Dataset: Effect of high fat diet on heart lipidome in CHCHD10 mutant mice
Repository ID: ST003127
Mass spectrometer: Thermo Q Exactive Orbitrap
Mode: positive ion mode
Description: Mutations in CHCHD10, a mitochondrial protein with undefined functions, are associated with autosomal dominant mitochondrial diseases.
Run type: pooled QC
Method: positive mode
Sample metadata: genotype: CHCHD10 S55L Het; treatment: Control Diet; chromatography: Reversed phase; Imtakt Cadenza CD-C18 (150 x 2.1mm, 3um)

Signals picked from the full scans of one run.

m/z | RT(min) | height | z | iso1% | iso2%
506.3592 | 6.02 | 7.3e5 | 1 | 26 | -
483.2851 | 6.02 | 4.2e5 | - | - | -
754.3355 | 6.02 | 3.8e5 | - | - | -
256.2991 | 6.04 | 1.5e6 | 1 | 19 | -
594.3516 | 6.04 | 1.2e6 | 1 | 25 | 45
610.3696 | 6.04 | 9.8e5 | 1 | 36 | 72
732.5447 | 6.04 | 6.3e5 | 1 | 37 | -
368.3513 | 6.07 | 3.0e6 | 1 | 23 | -
556.3019 | 6.07 | 6.5e5 | - | - | -
360.3615 | 6.07 | 5.6e5 | - | - | -
482.4044 | 6.07 | 4.0e5 | - | - | -
610.3267 | 6.07 | 4.0e5 | 1 | 44 | -
551.3796 | 6.09 | 1.3e6 | 1 | 40 | -
580.4405 | 6.09 | 1.3e6 | 1 | 35 | -
357.3464 | 6.09 | 1.2e6 | 1 | 25 | -
688.5184 | 6.09 | 9.7e5 | 1 | 33 | -
452.3930 | 6.09 | 7.0e5 | - | - | -
567.3536 | 6.09 | 5.5e5 | - | - | -
438.3569 | 6.09 | 4.9e5 | - | - | -
584.4709 | 6.09 | 4.4e5 | - | - | -
664.2929 | 6.09 | 3.9e5 | - | - | -
488.3235 | 6.09 | 3.9e5 | - | - | -
1065.6822 | 6.11 | 4.5e6 | 1 | 68 | 29
504.3422 | 6.11 | 2.1e6 | - | - | -
731.4195 | 6.11 | 1.7e6 | - | - | -
1050.7426 | 6.11 | 1.1e6 | - | - | -
612.3229 | 6.11 | 8.6e5 | - | - | -
540.4457 | 6.11 | 7.8e5 | - | - | -
532.3496 | 6.11 | 6.0e5 | - | - | -
582.3740 | 6.11 | 4.8e5 | - | - | -
947.7031 | 6.11 | 4.3e5 | - | - | -
693.4929 | 6.11 | 4.1e5 | - | - | -
580.3595 | 6.14 | 1.5e6 | 1 | 27 | -
1081.6518 | 6.14 | 8.0e5 | - | - | -
296.2939 | 6.14 | 4.3e5 | - | - | -
399.3569 | 6.16 | 1.9e6 | - | - | -
1055.6410 | 6.16 | 1.8e6 | 1 | 97 | -
462.2963 | 6.16 | 1.7e6 | 1 | 26 | -
778.9929 | 6.16 | 1.4e6 | - | - | -
536.4143 | 6.16 | 1.1e6 | - | - | -
644.4934 | 6.16 | 8.2e5 | - | - | -
921.6875 | 6.16 | 5.0e5 | - | - | -
478.3273 | 6.18 | 5.4e6 | 1 | 26 | -
1029.6248 | 6.18 | 4.5e6 | 1 | 58 | 43
515.3122 | 6.18 | 1.9e6 | 2 | 43 | -
1026.6583 | 6.18 | 1.2e6 | 2 | 123 | -
395.4098 | 6.18 | 4.8e5 | - | - | -
496.6311 | 6.18 | 3.9e5 | - | - | -
765.9846 | 6.21 | 1.7e6 | 2 | 127 | -
1014.1521 | 6.21 | 1.6e6 | - | - | -
627.4068 | 6.21 | 1.1e6 | - | - | -
313.2725 | 6.21 | 1.0e6 | - | - | -
530.3224 | 6.23 | 2.6e6 | 1 | 39 | -
586.3072 | 6.23 | 1.2e6 | - | - | -
651.4435 | 6.23 | 9.8e5 | - | - | -
580.2912 | 6.23 | 8.9e5 | - | - | -
965.7137 | 6.23 | 8.2e5 | - | - | -
594.3744 | 6.26 | 2.2e6 | - | - | -
705.4037 | 6.26 | 9.9e5 | - | - | -
600.4661 | 6.26 | 8.4e5 | - | - | -
674.4374 | 6.26 | 6.7e5 | - | - | -
1046.7108 | 6.30 | 4.1e6 | 1 | 50 | -
550.3494 | 6.30 | 1.2e6 | - | - | -
1023.7233 | 6.30 | 1.1e6 | - | - | -
566.3476 | 6.30 | 7.6e5 | - | - | -
487.3515 | 6.32 | 5.3e6 | 1 | 40 | -
1072.7270 | 6.32 | 3.6e6 | 1 | 63 | 27
1079.7710 | 6.32 | 2.1e6 | 1 | 51 | -
556.4401 | 6.32 | 1.4e6 | - | - | -
1049.7380 | 6.32 | 1.2e6 | - | - | -
1066.6875 | 6.32 | 1.1e6 | - | - | -
1076.7592 | 6.32 | 9.4e5 | - | - | -
346.3323 | 6.32 | 8.6e5 | - | - | -
527.3852 | 6.32 | 8.5e5 | - | - | -
1056.7831 | 6.32 | 7.6e5 | - | - | -
505.3474 | 6.32 | 7.1e5 | - | - | -
738.4634 | 6.32 | 7.0e5 | - | - | -
486.3448 | 6.32 | 4.5e5 | - | - | -
606.3745 | 6.32 | 4.1e5 | - | - | -
1043.7009 | 6.35 | 8.6e6 | 1 | 59 | 18
522.3875 | 6.35 | 2.1e6 | - | - | -
286.3097 | 6.35 | 1.9e6 | 1 | 29 | -
339.2885 | 6.35 | 1.6e6 | 1 | 30 | -
522.3021 | 6.35 | 1.2e6 | - | - | -
1008.6978 | 6.35 | 1.1e6 | - | - | -
522.4073 | 6.35 | 9.6e5 | - | - | -
511.3866 | 6.35 | 9.5e5 | - | - | -
523.3987 | 6.35 | 8.9e5 | - | - | -
1069.7165 | 6.35 | 7.8e5 | - | - | -
595.3159 | 6.35 | 5.7e5 | - | - | -
1030.6813 | 6.35 | 4.1e5 | - | - | -
982.6824 | 6.37 | 1.9e6 | 1 | 52 | -
1004.6641 | 6.37 | 1.5e6 | - | - | -
653.4226 | 6.37 | 5.4e5 | - | - | -
620.3902 | 6.37 | 4.1e5 | - | - | -
975.6386 | 6.40 | 3.0e6 | 1 | 54 | -
313.2729 | 6.40 | 1.8e6 | 1 | 17 | -
997.6205 | 6.40 | 1.8e6 | 1 | 53 | 24
949.6227 | 6.40 | 1.1e6 | - | - | -
598.3848 | 6.40 | 8.5e5 | - | - | -
731.4200 | 6.40 | 7.9e5 | - | - | -
463.1298 | 6.40 | 7.6e5 | - | - | -
971.6043 | 6.40 | 7.6e5 | - | - | -
371.1007 | 6.40 | 6.2e5 | - | - | -
480.1566 | 6.40 | 6.2e5 | - | - | -
445.1196 | 6.40 | 3.9e5 | - | - | -
476.2738 | 6.42 | 8.2e6 | 1 | 23 | 4
907.5762 | 6.42 | 3.7e6 | 1 | 44 | 12
436.2812 | 6.42 | 1.9e6 | 1 | 19 | -
492.2479 | 6.42 | 1.8e6 | - | - | -
929.5577 | 6.42 | 1.8e6 | 1 | 50 | -
414.3568 | 6.42 | 9.9e5 | 1 | 23 | -
558.3171 | 6.42 | 4.7e5 | - | - | -
686.5029 | 6.42 | 4.6e5 | 1 | 47 | -
498.2556 | 6.44 | 1.2e6 | - | - | -
621.3317 | 6.44 | 1.1e6 | 1 | 38 | -
512.4149 | 6.44 | 1.1e6 | - | - | -
282.2784 | 6.44 | 5.3e5 | - | - | -
608.3901 | 6.44 | 4.2e5 | - | - | -
542.3211 | 6.44 | 3.9e5 | - | - | -
309.2416 | 6.47 | 7.2e5 | 1 | 20 | -
372.2892 | 6.47 | 4.8e5 | - | - | -
392.3121 | 6.47 | 4.5e5 | - | - | -
497.4014 | 6.47 | 4.1e5 | - | - | -
408.2862 | 6.47 | 3.9e5 | 1 | 36 | -
638.4379 | 6.49 | 5.8e5 | 1 | 32 | -
586.3470 | 6.49 | 5.6e5 | 1 | 36 | -
538.3492 | 6.51 | 7.7e6 | 1 | 29 | -
666.4323 | 6.51 | 2.1e6 | 1 | 38 | 11
940.6355 | 6.51 | 1.3e6 | 1 | 48 | -
622.4062 | 6.51 | 8.0e5 | 1 | 45 | -
933.5918 | 6.51 | 7.7e5 | 1 | 40 | -
478.3880 | 6.51 | 6.6e5 | 1 | 33 | -
962.6171 | 6.51 | 5.7e5 | 1 | 59 | -
688.4141 | 6.51 | 4.8e5 | 1 | 37 | -
560.3311 | 6.51 | 4.7e5 | 1 | 23 | -
509.3333 | 6.54 | 8.2e6 | 1 | 21 | 4
486.3451 | 6.54 | 4.0e6 | - | - | -
540.3654 | 6.54 | 3.3e6 | 1 | 32 | 8
973.6951 | 6.54 | 3.1e6 | 1 | 48 | 14
376.3177 | 6.54 | 2.7e6 | 1 | 23 | -
525.3076 | 6.54 | 2.1e6 | - | - | -
469.3408 | 6.54 | 1.2e6 | 1 | 22 | -
995.6773 | 6.54 | 9.6e5 | 1 | 49 | -
346.3324 | 6.54 | 8.9e5 | 1 | 32 | -
1008.6975 | 6.54 | 8.9e5 | 1 | 50 | -
531.3147 | 6.54 | 8.4e5 | 1 | 27 | -
1030.6796 | 6.54 | 6.3e5 | 1 | 52 | -
440.3724 | 6.54 | 6.2e5 | 1 | 30 | -
562.3476 | 6.54 | 5.9e5 | 1 | 32 | -
642.4773 | 6.54 | 4.8e5 | 1 | 49 | -
508.3254 | 6.54 | 4.0e5 | - | - | -
502.2892 | 6.56 | 6.9e6 | 1 | 23 | 4
336.3252 | 6.56 | 5.8e6 | 1 | 22 | 3
966.6509 | 6.56 | 4.8e6 | 1 | 45 | 15
959.6062 | 6.56 | 2.3e6 | 1 | 61 | 17
518.2647 | 6.56 | 2.0e6 | 1 | 23 | -
988.6327 | 6.56 | 1.7e6 | 1 | 44 | -
462.2967 | 6.56 | 1.3e6 | 1 | 20 | -
468.3886 | 6.56 | 1.2e6 | 1 | 21 | -
392.2919 | 6.56 | 1.2e6 | 1 | 26 | -
319.2988 | 6.56 | 9.5e5 | 1 | 21 | -
524.2715 | 6.56 | 7.9e5 | 1 | 33 | -
981.5880 | 6.56 | 7.5e5 | 1 | 36 | -
571.3567 | 6.56 | 7.0e5 | - | - | -
1001.6536 | 6.56 | 6.1e5 | 1 | 69 | -
586.3276 | 6.56 | 4.9e5 | - | - | -
398.3734 | 6.56 | 4.6e5 | - | - | -
1010.6135 | 6.56 | 4.0e5 | - | - | -
502.3253 | 6.61 | 3.3e6 | 1 | 26 | -
1080.6332 | 6.61 | 2.4e6 | 1 | 62 | 20
1087.6769 | 6.61 | 1.4e6 | 1 | 68 | 27
518.2999 | 6.61 | 1.1e6 | 1 | 32 | -
1109.6594 | 6.61 | 1.0e6 | 1 | 78 | 25
532.3360 | 6.61 | 5.2e5 | - | - | -
692.4475 | 6.61 | 3.8e5 | - | - | -
341.3041 | 6.63 | 5.5e6 | 1 | 21 | 2
1102.6139 | 6.63 | 1.8e6 | 1 | 54 | 19
639.2870 | 6.63 | 1.4e6 | 1 | 36 | 22
598.4513 | 6.63 | 6.1e5 | - | - | -
788.4167 | 6.63 | 5.9e5 | 1 | 35 | -
403.2834 | 6.63 | 5.2e5 | - | - | -
600.3491 | 6.63 | 4.9e5 | - | - | -
1124.5963 | 6.63 | 4.3e5 | - | - | -
714.4669 | 6.65 | 3.9e6 | 1 | 43 | 15
645.2973 | 6.65 | 1.3e6 | 1 | 35 | -
565.3131 | 6.65 | 1.0e6 | 1 | 41 | -
636.4221 | 6.65 | 1.0e6 | 1 | 40 | -
618.3599 | 6.65 | 9.3e5 | 1 | 32 | -
972.6216 | 6.65 | 6.5e5 | 1 | 61 | -
735.3972 | 6.65 | 4.5e5 | 1 | 42 | -
824.3876 | 6.68 | 3.7e6 | 1 | 44 | 14
536.3700 | 6.68 | 1.6e6 | 1 | 34 | -
768.3723 | 6.68 | 1.6e6 | 1 | 42 | 14
695.3569 | 6.68 | 1.2e6 | - | - | -
424.3623 | 6.68 | 9.1e5 | 1 | 29 | -
918.5753 | 6.68 | 8.3e5 | 1 | 57 | -
878.5807 | 6.68 | 5.3e5 | 1 | 58 | -
724.4083 | 6.70 | 7.7e6 | 1 | 43 | 13
681.3413 | 6.70 | 4.6e6 | - | - | -
